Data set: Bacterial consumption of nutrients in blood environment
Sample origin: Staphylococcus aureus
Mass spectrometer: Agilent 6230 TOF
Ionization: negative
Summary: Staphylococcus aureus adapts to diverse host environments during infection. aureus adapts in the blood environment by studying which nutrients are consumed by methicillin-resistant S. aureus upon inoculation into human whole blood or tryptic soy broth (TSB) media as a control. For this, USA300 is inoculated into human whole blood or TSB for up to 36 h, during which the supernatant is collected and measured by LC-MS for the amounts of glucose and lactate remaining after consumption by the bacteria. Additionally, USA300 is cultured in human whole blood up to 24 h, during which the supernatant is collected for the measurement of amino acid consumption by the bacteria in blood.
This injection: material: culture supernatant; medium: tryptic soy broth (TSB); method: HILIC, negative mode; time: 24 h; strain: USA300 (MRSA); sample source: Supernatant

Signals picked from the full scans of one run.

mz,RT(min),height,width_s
443.262,11.64,8.8e3,15
518.277,11.64,8.7e3,8
775.331,11.64,7.7e3,6
596.369,11.64,7.7e3,11
700.329,11.64,7.0e3,6
653.383,11.64,6.2e3,7
689.339,11.64,5.8e3,6
489.202,11.64,5.7e3,4
690.313,11.64,5.4e3,7
461.223,11.64,5.2e3,6
190.038,11.66,2.7e4,17
546.264,11.66,2.5e4,16
293.137,11.66,2.2e4,15
422.218,11.66,2.1e4,10
1158.093,11.66,2.0e4,30
392.158,11.66,1.9e4,14
457.276,11.66,1.4e4,10
509.245,11.66,1.1e4,18
468.222,11.66,1.0e4,13
456.272,11.66,8.9e3,6
352.165,11.66,7.5e3,4
348.171,11.66,7.0e3,6
306.088,11.66,6.8e3,15
362.138,11.66,5.9e3,10
543.296,11.67,4.0e4,10
554.301,11.67,2.0e4,6
438.210,11.67,1.9e4,18
375.139,11.67,1.8e4,17
361.147,11.67,1.8e4,5
312.131,11.67,1.5e4,6
142.981,11.67,1.3e4,21
348.110,11.67,1.2e4,15
506.231,11.67,1.1e4,7
459.243,11.67,1.0e4,8
469.210,11.67,1.0e4,12
356.156,11.67,9.6e3,15
411.056,11.67,9.5e3,14
401.211,11.67,9.2e3,5
535.248,11.67,9.1e3,16
341.217,11.67,7.4e3,12
576.291,11.67,7.4e3,11
316.947,11.67,7.1e3,15
429.230,11.67,6.8e3,8
238.930,11.67,6.7e3,13
439.203,11.67,6.4e3,19
135.028,11.67,6.2e3,37
430.212,11.67,5.7e3,5
268.053,11.69,3.1e4,20
382.120,11.69,2.7e4,7
309.150,11.69,2.6e4,12
417.165,11.69,2.3e4,7
1134.651,11.69,2.2e4,21
261.075,11.69,2.0e4,14
808.398,11.69,1.9e4,11
339.091,11.69,1.8e4,17
382.187,11.69,1.8e4,6
314.132,11.69,1.8e4,8
508.258,11.69,1.5e4,10
304.102,11.69,1.1e4,8
419.163,11.69,1.0e4,7
1156.633,11.69,9.9e3,20
630.338,11.69,7.8e3,13
552.278,11.69,7.1e3,17
787.439,11.69,6.3e3,5
672.336,11.69,6.2e3,5
371.181,11.69,6.1e3,6
610.312,11.69,6.0e3,9
569.278,11.69,5.3e3,6
473.269,11.71,1.5e4,17
650.350,11.71,1.3e4,10
358.207,11.71,9.1e3,10
615.334,11.71,9.1e3,6
263.075,11.71,8.0e3,5
691.377,11.71,8.0e3,8
483.222,11.71,7.1e3,7
577.303,11.71,7.0e3,14
217.056,11.71,6.3e3,19
469.270,11.71,6.2e3,14
340.141,11.71,6.0e3,10
306.918,11.71,5.8e3,14
454.231,11.72,2.5e4,8
326.146,11.72,1.6e4,15
410.198,11.72,1.1e4,15
291.087,11.72,7.2e3,14
476.223,11.72,6.9e3,5
301.114,11.72,6.7e3,6
403.160,11.72,6.3e3,16
377.194,11.72,5.6e3,15
298.150,11.74,2.5e4,7
352.110,11.74,2.3e4,5
448.231,11.74,2.1e4,11
353.159,11.74,1.9e4,14
208.932,11.74,1.8e4,21
600.322,11.74,1.7e4,9
490.245,11.74,1.4e4,8
588.331,11.74,1.4e4,14
394.184,11.74,1.4e4,14
388.216,11.74,1.3e4,9
478.241,11.74,1.2e4,9
279.129,11.74,1.2e4,7
317.179,11.74,1.1e4,10
449.256,11.74,1.0e4,4
666.295,11.74,9.8e3,7
498.223,11.74,9.3e3,12
350.181,11.74,8.9e3,12
616.311,11.74,8.3e3,9
368.110,11.74,7.2e3,8
702.270,11.74,6.1e3,4
351.084,11.74,6.1e3,23
274.092,11.74,6.0e3,4
396.189,11.74,5.6e3,6
841.367,11.74,5.5e3,13
649.339,11.74,5.5e3,9
346.124,11.76,4.3e4,13
288.122,11.76,3.5e4,7
470.225,11.76,2.4e4,11
290.116,11.76,1.3e4,6
295.121,11.76,9.5e3,5
486.224,11.76,7.0e3,4
251.096,11.76,6.2e3,7
436.194,11.76,5.9e3,13
315.137,11.76,5.8e3,7
726.279,11.76,5.7e3,4
855.493,11.77,4.5e4,10
580.203,11.77,4.1e4,9
512.218,11.77,2.7e4,12
704.309,11.77,1.5e4,14
752.386,11.77,1.2e4,12
513.302,11.77,9.6e3,13
570.175,11.77,9.0e3,8
529.210,11.77,8.1e3,15
677.362,11.77,7.9e3,4
342.140,11.77,7.8e3,19
248.039,11.77,6.7e3,25
589.320,11.77,6.1e3,11
355.156,11.77,6.0e3,7
503.273,11.77,6.0e3,6
638.162,11.77,5.8e3,7
362.128,11.77,5.7e3,11
386.161,11.77,5.6e3,10
423.151,11.77,5.3e3,12
437.189,11.77,5.3e3,11
279.069,11.77,5.2e3,18
408.201,11.79,3.0e4,21
502.191,11.79,2.6e4,13
507.236,11.79,2.5e4,6
112.039,11.79,2.5e4,26
654.364,11.79,2.4e4,23
889.462,11.79,2.0e4,6
504.190,11.79,1.2e4,13
911.446,11.79,1.2e4,6
575.316,11.79,1.0e4,6
57.976,11.79,1.0e4,29
503.203,11.79,9.6e3,6
801.367,11.79,7.2e3,18
774.368,11.79,6.0e3,12
564.182,11.79,5.5e3,5
210.966,11.81,2.5e4,60
542.214,11.81,9.7e3,9
303.164,11.81,5.6e3,14
531.260,11.82,2.6e4,10
370.145,11.82,2.5e4,17
424.197,11.82,1.8e4,15
606.283,11.82,9.4e3,40
413.175,11.82,7.7e3,10
385.164,11.82,6.7e3,8
589.309,11.82,6.5e3,10
251.106,11.82,6.5e3,9
202.118,11.84,3.0e4,10
339.142,11.84,2.0e4,11
383.167,11.84,1.9e4,9
517.267,11.84,1.1e4,8
323.147,11.84,1.0e4,15
399.166,11.84,9.9e3,11
464.204,11.84,9.3e3,15
440.210,11.84,8.3e3,19
426.193,11.84,7.8e3,12
360.059,11.84,6.2e3,7
428.226,11.84,6.2e3,18
393.185,11.84,5.9e3,4
355.150,11.84,5.8e3,6
489.256,11.84,5.7e3,10
296.980,11.84,5.7e3,44
332.162,11.84,5.5e3,8
280.962,11.84,5.4e3,12
1086.465,11.84,5.2e3,13
539.257,11.84,5.2e3,10
316.111,11.86,2.2e4,8
292.072,11.86,2.0e4,7
749.296,11.86,1.9e4,9
1042.504,11.86,1.4e4,9
370.088,11.86,1.3e4,6
277.070,11.86,1.2e4,20
629.260,11.86,1.1e4,10
1064.484,11.86,9.1e3,12
771.280,11.86,8.9e3,9
172.942,11.86,8.3e3,22
407.177,11.86,6.8e3,6
341.139,11.86,6.7e3,14
435.141,11.86,6.3e3,9
793.262,11.86,6.0e3,8
463.206,11.86,5.7e3,5
240.092,11.87,1.5e4,10
365.109,11.87,1.4e4,21
355.086,11.87,1.1e4,12
716.324,11.87,8.6e3,9
850.343,11.87,8.5e3,9
371.151,11.87,8.1e3,8
553.244,11.87,5.8e3,9
495.229,11.87,5.4e3,12
369.152,11.89,1.5e4,8
378.187,11.89,1.0e4,15
551.252,11.89,7.9e3,6
405.124,11.89,5.3e3,4
144.922,11.91,4.4e4,16
132.921,11.91,1.9e4,18
616.297,11.91,7.4e3,10
407.169,11.91,7.2e3,7
228.058,11.91,6.8e3,5
753.364,11.91,6.7e3,7
325.075,11.91,6.5e3,10
247.059,11.91,5.4e3,10
402.198,11.92,4.0e4,19
134.890,11.92,2.8e4,11
211.082,11.92,1.4e4,16
136.887,11.92,1.3e4,9
136.862,11.92,1.3e4,12
164.945,11.92,1.3e4,11
116.927,11.92,8.5e3,60
747.317,11.92,5.5e3,8
318.097,11.94,1.6e4,7
913.458,11.94,7.5e3,9
320.094,11.94,5.9e3,9
237.984,11.96,2.1e4,40
176.825,11.97,3.3e4,9
173.830,11.97,1.8e4,9
778.481,11.97,1.3e4,12
182.859,11.97,1.1e4,11
248.849,11.97,7.6e3,12
246.852,11.97,7.4e3,10
175.827,11.97,7.1e3,8
278.127,11.97,6.8e3,9
677.277,11.97,6.1e3,10
250.848,11.97,5.4e3,11
178.861,11.99,1.4e4,11
242.150,11.99,5.9e3,8
184.858,12.01,5.7e3,9
760.398,12.02,2.3e4,14
180.860,12.02,1.5e4,13
148.949,12.02,6.5e3,12
126.880,12.04,8.7e3,14
180.896,12.04,8.4e3,12
868.417,12.06,6.7e3,15
232.920,12.06,6.1e3,11
174.955,12.07,3.5e4,15
164.931,12.07,1.8e4,4
519.269,12.07,1.5e4,17
551.280,12.07,9.7e3,16
242.942,12.07,9.1e3,21
597.282,12.07,5.6e3,12
384.224,12.09,3.9e4,14
422.199,12.09,9.8e3,15
541.252,12.09,9.6e3,17
442.183,12.09,7.7e3,18
190.927,12.09,6.3e3,15
452.212,12.09,5.9e3,14
420.201,12.11,2.2e4,15
800.429,12.11,2.1e4,14
240.855,12.11,1.1e4,34
498.216,12.11,1.0e4,15
647.335,12.11,9.6e3,12
520.198,12.11,6.3e3,10
378.917,12.11,5.9e3,79
238.858,12.12,1.6e4,34
581.277,12.12,1.0e4,19
858.388,12.12,9.6e3,14
187.860,12.12,7.9e3,33
523.324,12.14,4.5e4,13
995.494,12.14,1.9e4,11
559.300,12.14,1.7e4,16
164.936,12.14,1.4e4,7
748.312,12.14,9.7e3,8
836.413,12.14,9.5e3,16
591.308,12.14,7.2e3,15
173.925,12.14,6.3e3,24
1021.664,12.16,7.5e3,12
637.315,12.16,6.7e3,14
166.924,12.16,5.6e3,20
295.111,12.17,9.3e3,20
849.358,12.17,7.0e3,7
259.139,12.17,5.2e3,21
349.163,12.19,8.6e3,14
502.226,12.21,7.5e3,7
360.187,12.22,1.9e4,9
537.264,12.22,8.8e3,17
421.201,12.22,6.7e3,16
583.272,12.24,7.2e3,19
505.253,12.24,7.2e3,12
365.108,12.24,6.8e3,14
567.245,12.24,6.1e3,16
740.333,12.26,2.2e4,9
396.165,12.26,1.8e4,10
251.113,12.26,1.5e4,14
527.236,12.27,1.4e4,14
693.332,12.27,1.4e4,8
798.290,12.27,7.0e3,12
182.030,12.27,6.1e3,25
309.133,12.27,6.1e3,8
410.181,12.27,5.9e3,13
491.239,12.27,5.7e3,14
829.385,12.31,8.8e3,8
153.867,12.31,7.1e3,23
267.121,12.31,6.4e3,14
645.343,12.31,5.1e3,9
546.279,12.32,1.3e4,14
136.886,12.32,9.7e3,16
631.328,12.32,8.3e3,12
236.968,12.32,6.2e3,45
155.865,12.32,5.7e3,28
762.348,12.34,6.7e3,12
366.153,12.34,5.2e3,17
483.200,12.36,8.5e3,9
543.287,12.36,8.5e3,6
447.219,12.36,5.2e3,18
735.295,12.37,2.8e4,7
134.890,12.37,2.6e4,13
745.325,12.37,1.3e4,7
775.304,12.37,8.9e3,8
797.280,12.37,7.6e3,9
915.435,12.37,7.1e3,9
157.009,12.37,6.8e3,46
793.255,12.37,6.4e3,9
524.223,12.37,6.3e3,9
813.309,12.37,5.9e3,6
803.283,12.37,5.5e3,8
309.086,12.41,2.1e4,11
81.978,12.41,2.0e4,39
259.815,12.41,1.3e4,20
588.298,12.41,5.4e3,8
255.821,12.42,3.8e4,19
132.867,12.42,3.7e4,53
158.845,12.42,3.3e4,34
1080.604,12.42,1.8e4,7
387.102,12.42,1.6e4,13
197.807,12.42,1.2e4,20
315.833,12.42,8.7e3,25
265.850,12.42,7.9e3,40
1138.565,12.42,6.1e3,7
215.870,12.42,5.6e3,32
134.866,12.44,3.9e4,40
205.839,12.44,1.1e4,28
163.895,12.44,1.1e4,38
199.804,12.44,5.4e3,21
195.810,12.46,9.6e3,18
317.829,12.46,6.5e3,27
232.927,12.46,6.4e3,7
154.909,12.46,5.2e3,7
207.836,12.47,1.1e4,24
310.150,12.49,1.4e4,9
327.141,12.51,4.3e4,8
155.011,12.51,1.8e4,44
826.405,12.51,1.1e4,7
502.244,12.52,2.5e4,8
429.165,12.52,6.4e3,7
521.247,12.52,6.1e3,8
700.336,12.54,9.2e3,5
660.301,12.54,6.1e3,6
771.374,12.56,3.4e4,5
630.345,12.56,3.2e4,5
652.328,12.56,1.4e4,5
209.972,12.56,9.3e3,36
420.201,12.56,6.1e3,6
130.956,12.57,3.3e4,38
335.057,12.57,2.5e4,16
208.932,12.57,1.8e4,28
98.957,12.57,1.8e4,21
413.065,12.57,1.4e4,6
136.862,12.57,1.2e4,9
263.096,12.57,9.8e3,5
491.082,12.57,9.2e3,7
232.931,12.57,8.4e3,15
592.284,12.57,7.6e3,5
537.172,12.57,7.3e3,6
137.007,12.57,6.4e3,115
415.059,12.57,6.1e3,7
154.915,12.57,5.5e3,11
447.234,12.57,5.2e3,7
460.222,12.59,3.1e4,5
357.039,12.59,1.1e4,19
238.931,12.59,6.3e3,20
353.008,12.59,5.5e3,22
518.182,12.59,5.2e3,5
164.945,12.61,3.9e4,19
92.927,12.61,2.4e4,29
286.949,12.61,2.0e4,34
146.965,12.61,1.2e4,58
270.954,12.61,9.2e3,64
306.929,12.61,7.9e3,11
475.191,12.61,5.7e3,29
94.924,12.62,1.8e4,29
